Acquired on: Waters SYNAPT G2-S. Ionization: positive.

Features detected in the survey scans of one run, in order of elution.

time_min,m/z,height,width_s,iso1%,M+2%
0.71,158.9641,4.9e4,17,-,-
0.71,191.0402,1.9e4,17,-,-
0.77,203.0525,3.7e5,24,-,-
0.77,365.1043,3.8e4,20,-,-
0.77,118.0864,3.8e4,17,-,-
0.77,144.1020,3.5e4,20,-,-
0.77,164.9299,1.4e4,17,-,-
0.77,162.1124,1.3e4,12,-,-
0.85,200.9738,4.3e3,25,-,-
0.91,635.1382,3.6e4,20,28,-
0.91,657.1196,1.4e4,15,-,-
0.91,169.0356,1.2e4,12,-,-
0.91,158.1175,6.4e3,17,-,-
0.91,145.0495,5.7e3,13,-,-
0.91,159.0277,3.8e3,15,-,-
0.99,137.0458,3.0e4,20,-,-
0.99,217.1043,6.4e3,28,-,-
0.99,236.9976,5.9e3,17,-,-
1.05,215.0160,2.9e4,17,9,-
1.05,153.0406,2.5e4,17,7,-
1.05,201.9557,1.8e4,20,8,-
1.05,136.0142,5.3e3,17,-,-
1.05,110.0351,4.3e3,17,-,-
1.05,128.9858,4.1e3,17,-,-
1.05,173.0122,3.8e3,17,-,-
1.10,307.0826,1.4e5,15,24,-
1.10,613.1563,1.1e5,20,24,13
1.10,130.0499,6.1e4,15,6,-
1.10,355.0729,5.4e4,15,12,8
1.10,484.1148,4.9e4,15,20,13
1.10,308.0868,3.8e4,15,-,-
1.10,298.5691,3.0e4,15,23,-
1.10,275.5665,2.9e4,15,28,-
1.10,538.1248,1.4e4,15,23,-
1.10,269.5664,1.3e4,15,32,-
1.10,409.0828,1.3e4,15,19,-
1.10,136.0758,1.2e4,15,-,-
1.10,326.0559,1.1e4,15,23,-
1.10,242.5615,1.0e4,15,-,-
1.10,231.0433,1.0e4,15,12,-
